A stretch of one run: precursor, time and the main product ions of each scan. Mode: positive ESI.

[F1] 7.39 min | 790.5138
184.073/999
185.076/407
186.078/155
752.558/42
788.090/93

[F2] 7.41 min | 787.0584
184.074/999
185.076/84
337.275/47
728.560/92

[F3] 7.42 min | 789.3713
125.000/63
184.073/999
184.960/49
185.075/270
787.091/155

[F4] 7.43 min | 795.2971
184.072/244
185.076/79
186.077/49
791.624/999

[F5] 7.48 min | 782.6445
184.073/649
236.237/56
264.269/308
576.574/74
584.577/134
602.588/489
613.560/65
615.568/269
620.600/65
641.578/170
738.624/160
754.574/53
756.583/291
764.641/999
782.647/398

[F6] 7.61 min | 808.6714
184.073/501
262.253/155
264.268/125
603.533/58
610.591/135
625.516/238
628.602/445
646.614/61
749.509/293
790.654/999
805.998/40

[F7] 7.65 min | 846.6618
184.073/200
787.562/44
788.617/999

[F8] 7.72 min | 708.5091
439.204/31
495.267/172
551.327/211
607.390/347
609.400/30
663.455/741
665.468/61
665.517/72
685.437/603
708.512/999

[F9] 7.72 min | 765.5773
184.073/49
495.270/54
551.330/90
607.396/110
663.455/177
685.437/48
708.509/201
750.559/999
765.583/261

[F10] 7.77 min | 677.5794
579.538/114
617.181/418
641.511/999
677.588/59

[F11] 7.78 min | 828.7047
184.073/616
264.266/46
579.536/52
617.178/150
630.615/82
645.498/62
648.630/495
666.640/999
677.589/50
687.563/70
768.520/84
769.495/61
769.524/56
785.545/134
810.671/248
821.657/50

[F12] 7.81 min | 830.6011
184.073/49
385.273/305
420.322/100
446.339/54
663.574/85
772.616/54
804.586/999
830.599/551

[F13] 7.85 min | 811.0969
184.072/999
185.075/61
264.267/45
626.583/309
627.587/90
630.619/55
668.596/79
750.574/480
751.527/49
751.580/136
752.579/49
792.663/105
793.672/98
806.608/70
809.594/436

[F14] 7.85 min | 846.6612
184.073/453
627.593/41
751.574/40
787.562/111
788.614/713
788.668/202
792.676/42
809.645/44
810.599/449
811.601/999

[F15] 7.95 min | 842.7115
59.062/42
184.073/319
604.603/55
656.561/62
680.657/48
766.657/118
780.556/56
780.581/63
784.581/102
824.650/352
839.635/999
839.694/712
842.717/939

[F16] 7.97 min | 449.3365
59.062/999
449.340/879

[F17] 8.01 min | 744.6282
184.073/164
313.274/579
339.289/600
577.518/999
595.540/65
612.554/255
744.622/477

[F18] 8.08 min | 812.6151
184.072/154
607.566/10
619.597/11
629.545/27
632.632/27
650.645/36
753.540/45
760.582/245
794.678/20
812.615/999

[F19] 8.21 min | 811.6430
184.072/573
185.075/65
643.601/185
668.593/44
670.617/116
752.533/40
780.550/79
780.668/240
784.586/999

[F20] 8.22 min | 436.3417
71.088/48
149.023/999
167.034/141
261.147/56
391.287/567
436.337/573

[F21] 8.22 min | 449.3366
59.062/999
149.023/500
167.032/180
209.086/45
279.156/86
391.284/143
436.344/392
436.368/86
436.479/43
449.339/426

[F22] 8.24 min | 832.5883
184.072/54
385.273/52
389.304/21
448.354/29
647.504/26
649.519/60
650.646/99
667.606/64
668.653/145
749.514/24
773.512/67
787.550/42
808.596/345
812.692/26
830.601/289
830.655/57
830.703/102
832.595/999

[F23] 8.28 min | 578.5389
492.418/48
518.469/41
569.371/77
569.431/999
578.541/462

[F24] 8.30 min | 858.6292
385.274/106
474.371/71
622.614/42
640.621/107
688.527/46
688.620/999
717.615/46
798.566/77
799.533/72
858.624/866

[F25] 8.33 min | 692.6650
59.062/149
236.235/67
250.253/102
369.353/41
370.359/42
371.356/48
401.341/31
413.270/33
560.562/28
572.576/34
577.512/34
590.583/557
608.533/46
608.598/142
616.605/47
674.638/46
675.473/43
692.666/999

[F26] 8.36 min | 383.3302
81.072/23
145.100/20
149.021/68
157.096/31
173.056/22
195.019/55
195.055/113
215.185/33
219.058/113
237.060/30
265.200/9
279.095/209
279.121/14
296.241/19
357.014/32
365.329/11
383.328/999

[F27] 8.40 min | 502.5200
71.088/28
89.059/27
89.063/96
107.071/292
289.273/113
289.305/28
303.284/271
315.178/29
367.333/16
467.410/36
467.436/54
485.483/251
485.536/73
502.513/999

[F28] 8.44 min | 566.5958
59.062/117
59.074/41
264.272/66
391.270/80
391.284/173
436.336/197
476.831/59
478.203/118
478.387/999
487.355/59

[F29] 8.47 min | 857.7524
184.073/214
614.626/41
632.636/89
794.687/235
812.619/53
812.691/93
828.555/154
828.684/999

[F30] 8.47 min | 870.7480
184.073/217
264.268/49
614.621/56
632.633/145
674.517/57
794.688/268
812.606/191
812.693/164
828.551/74
828.578/50
828.689/281
857.594/360
857.681/999
858.624/79
870.750/762

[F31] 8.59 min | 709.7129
88.112/90
337.272/42
339.288/315
367.320/359
369.349/49
608.387/47
608.443/42
612.617/46
621.309/62
630.625/177
631.565/999
648.632/48
649.576/79
650.153/63
664.463/105
666.598/286
666.629/281

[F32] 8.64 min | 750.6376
359.219/93
369.354/122
703.568/224
727.565/999
727.631/48
739.568/181
739.637/343
750.641/351

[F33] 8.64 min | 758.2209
184.073/184
239.096/32
281.051/28
299.062/149
344.976/20
355.071/62
359.028/71
369.349/46
415.040/39
429.088/84
503.109/125
703.561/35
727.567/234
739.575/34
739.635/96
750.549/100
750.641/242
758.222/999

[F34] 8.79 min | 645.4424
250.253/59
252.269/29
264.268/322
282.277/28
600.607/55
618.618/514
636.626/71
645.444/999

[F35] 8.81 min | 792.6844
88.113/156
369.354/31
737.620/701
792.685/999

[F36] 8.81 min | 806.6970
102.127/65
184.073/583
387.288/40
623.505/77
737.618/367
747.496/122
792.624/256
792.684/999
806.699/311

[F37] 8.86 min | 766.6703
88.113/169
359.220/54
727.564/699
766.671/999

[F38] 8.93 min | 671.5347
252.269/70
264.268/848
282.278/116
614.626/136
632.633/999
650.644/126
671.538/239

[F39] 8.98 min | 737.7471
88.113/293
264.268/193
282.279/27
384.370/27
614.625/45
632.569/61
632.635/511
650.644/82
737.750/999

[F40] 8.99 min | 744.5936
264.269/61
369.352/68
632.633/268
650.640/74
737.605/50
737.752/999
744.592/264

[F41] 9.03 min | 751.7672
88.112/48
102.128/94
609.638/46
709.378/55
710.381/999
711.378/404
751.765/325

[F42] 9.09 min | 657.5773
266.285/37
284.293/65
337.275/158
368.387/45
617.587/245
634.649/591
635.600/134
647.458/475
652.480/28
652.659/429
657.579/999

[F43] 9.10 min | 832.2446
184.073/225
355.069/46
657.578/92
686.644/277
830.570/170
830.702/999
832.242/237

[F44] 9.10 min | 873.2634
184.073/323
686.632/49
786.598/133
788.612/41
830.706/116
832.240/60
832.581/101
846.693/999

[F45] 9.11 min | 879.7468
184.073/229
786.595/146
788.625/36
820.632/39
830.707/55
832.582/117
832.703/50
846.608/40
846.694/541
872.710/130
873.281/42
873.717/831
879.740/999

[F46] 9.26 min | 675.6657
360.352/581
638.582/40
640.627/999
641.690/98
641.912/49
642.071/56
642.111/58
642.279/163
642.478/113
642.668/75
642.879/50
658.640/64
675.665/124

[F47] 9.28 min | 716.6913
59.062/253
703.564/59
703.698/999
716.693/670

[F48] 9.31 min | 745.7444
88.077/48
88.113/386
343.223/40
369.352/117
680.622/45
696.591/51
706.614/43
711.570/999
711.644/46
715.580/63
745.743/348

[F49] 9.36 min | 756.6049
184.073/27
337.240/13
355.252/117
369.351/19
373.263/66
397.298/12
415.306/16
696.586/263
714.599/15
756.607/999

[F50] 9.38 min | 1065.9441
149.023/149
167.034/51
184.073/42
279.159/79
355.251/49
360.352/62
391.285/999
640.629/758
675.668/233
696.588/160
756.551/78
756.609/411
809.593/43
1048.863/55
1065.941/220

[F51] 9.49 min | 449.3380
59.061/415
59.074/124
149.022/242
167.031/93
249.983/57
301.147/47
391.282/402
413.268/999
436.300/94
436.344/251

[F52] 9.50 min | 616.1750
175.112/24
307.111/24
363.175/110
391.285/18
401.223/27
413.269/69
419.232/37
475.299/119
478.392/427
492.321/40
492.406/242
555.386/32
557.157/99
557.186/54
616.178/999

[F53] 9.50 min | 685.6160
317.208/939
369.347/54
383.366/48
429.376/259
478.390/119
492.400/111
557.163/243
616.177/999
616.530/76
676.227/70
683.363/59

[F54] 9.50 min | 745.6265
317.208/156
616.180/59
685.553/999
745.624/135

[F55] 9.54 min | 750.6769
88.112/186
549.508/15
580.542/19
721.480/91
721.623/367
750.676/999

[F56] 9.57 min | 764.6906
102.128/80
341.210/161
343.222/96
411.348/175
439.379/651
465.395/136
467.408/257
493.423/188
495.438/189
519.437/123
547.473/118
551.501/397
575.500/130
579.533/140
709.555/785
712.575/999
712.648/818
764.687/695

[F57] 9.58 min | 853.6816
59.062/150
184.072/55
543.444/92
545.499/35
597.489/35
599.505/123
775.558/36
782.572/69
795.627/150
806.568/40
808.575/83
808.604/47
812.612/303
812.654/213
823.685/51
840.561/45
840.695/871
853.685/999

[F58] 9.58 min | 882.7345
88.114/59
543.447/90
599.507/75
808.582/73
812.624/297
835.766/42
840.693/257
840.717/114
853.685/999
853.756/69
882.736/477

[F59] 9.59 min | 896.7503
575.501/43
577.519/19
589.484/27
591.496/34
601.521/30
615.498/51
787.606/16
811.600/19
853.722/27
871.692/22
871.750/23
882.738/24
888.520/111
888.573/20
888.638/26
888.708/106
888.764/130
896.738/999

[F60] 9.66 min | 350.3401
88.115/70
149.024/433
177.004/116
177.022/77
177.044/193
195.016/654
195.056/135
219.058/550
237.064/164
279.093/999
279.124/65
279.152/129
350.335/470

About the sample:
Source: Mus musculus
Study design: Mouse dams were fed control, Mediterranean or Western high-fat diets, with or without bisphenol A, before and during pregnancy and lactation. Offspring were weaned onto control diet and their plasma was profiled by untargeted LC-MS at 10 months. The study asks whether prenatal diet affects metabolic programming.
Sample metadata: treatment: maternal Western diet plus BPA; time: 10 months; material: plasma
Title: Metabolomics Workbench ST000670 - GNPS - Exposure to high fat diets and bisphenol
